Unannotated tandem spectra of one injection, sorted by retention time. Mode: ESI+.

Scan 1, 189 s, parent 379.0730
72.045 = 251
102.056 = 310
106.069 = 263
110.060 = 228
111.101 = 275
127.098 = 269
135.064 = 374
173.104 = 257
207.147 = 234
219.093 = 257
225.169 = 509
245.115 = 883
259.106 = 240
266.184 = 1000
280.115 = 287
298.122 = 298
299.204 = 291
343.109 = 251

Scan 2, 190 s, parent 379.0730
96.083 = 442
109.068 = 448
146.064 = 267
150.029 = 320
177.106 = 285
200.133 = 343
207.065 = 285
207.146 = 836
228.163 = 285
245.112 = 1000
254.111 = 343
266.179 = 588
266.194 = 317
279.111 = 267
281.198 = 343
300.203 = 291
307.154 = 308
363.196 = 349

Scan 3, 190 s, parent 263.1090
70.070 = 221
84.045 = 129
87.058 = 153
93.075 = 144
103.055 = 184
107.068 = 147
116.071 = 276
120.081 = 1000
130.051 = 460
134.072 = 267
146.100 = 128
146.108 = 141
171.096 = 123
180.967 = 123
181.110 = 235
200.069 = 147
213.118 = 132
218.122 = 135

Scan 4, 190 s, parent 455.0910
149.022 = 119
185.047 = 108
215.134 = 76
215.142 = 50
267.088 = 161
311.070 = 43
311.083 = 47
329.087 = 1000
330.078 = 42
330.093 = 65
353.092 = 43
393.117 = 452
394.121 = 56
395.098 = 536
396.098 = 148
409.207 = 40

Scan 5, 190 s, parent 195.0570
67.941 = 61
69.044 = 54
77.040 = 47
89.035 = 56
91.054 = 135
106.067 = 127
107.069 = 295
110.071 = 316
110.089 = 58
112.037 = 78
113.042 = 88
113.074 = 79
138.068 = 1000
142.061 = 49
150.000 = 45

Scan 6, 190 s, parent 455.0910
149.023 = 120
185.041 = 95
267.083 = 145
268.089 = 41
269.062 = 44
311.068 = 56
311.082 = 167
322.094 = 62
329.086 = 1000
330.083 = 130
353.075 = 63
393.110 = 240
395.096 = 460
396.088 = 51

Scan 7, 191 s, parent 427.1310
121.043 = 95
149.085 = 84
150.074 = 1000
150.084 = 667
151.078 = 132
155.092 = 92
184.026 = 95
226.156 = 95
246.119 = 106
253.090 = 87
270.116 = 82
272.129 = 85
295.112 = 153
312.123 = 85
363.064 = 121
367.270 = 121
369.107 = 87
411.202 = 106

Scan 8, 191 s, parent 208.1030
81.034 = 50
81.073 = 63
82.064 = 45
84.961 = 1000
92.051 = 74
106.065 = 44
107.098 = 49
109.082 = 47
119.071 = 49
127.057 = 44
127.088 = 102
131.095 = 54
135.052 = 45
138.965 = 58
160.051 = 53
162.134 = 130
163.075 = 48
166.075 = 59

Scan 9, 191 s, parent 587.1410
115.051 = 62
130.050 = 54
219.069 = 57
230.108 = 56
235.100 = 67
281.118 = 60
318.095 = 67
329.085 = 123
342.092 = 113
381.216 = 59
419.072 = 83
455.121 = 127
461.128 = 1000
462.127 = 76
475.181 = 60
525.158 = 65
528.166 = 59
569.147 = 64

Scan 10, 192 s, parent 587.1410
173.077 = 83
182.052 = 49
203.094 = 63
217.082 = 66
236.169 = 58
266.100 = 49
267.078 = 51
299.789 = 70
399.133 = 71
455.122 = 70
461.131 = 1000
462.140 = 73
512.939 = 54
525.154 = 71
525.169 = 134
528.163 = 119
544.331 = 124
570.163 = 64

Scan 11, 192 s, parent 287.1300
73.046 = 216
82.049 = 378
83.092 = 162
85.040 = 638
85.047 = 280
100.115 = 241
112.115 = 327
155.046 = 1000
167.120 = 581
172.076 = 175
192.082 = 321
205.085 = 184
209.126 = 275
223.088 = 324
237.127 = 229
241.062 = 308
255.144 = 428
270.034 = 156

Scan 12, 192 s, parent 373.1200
99.047 = 107
121.030 = 81
139.049 = 75
145.029 = 197
177.054 = 356
177.064 = 112
204.066 = 207
212.046 = 76
215.050 = 100
244.075 = 60
260.137 = 83
273.095 = 1000
274.098 = 108
285.127 = 76
292.077 = 60
300.140 = 96
310.191 = 77
338.247 = 59

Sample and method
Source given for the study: cover crops
Preparation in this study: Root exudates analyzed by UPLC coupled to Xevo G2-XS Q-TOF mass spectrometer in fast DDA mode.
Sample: material: root exudate
Dataset: CoverCrop RootExudates LCMS/MS DDA
Accession: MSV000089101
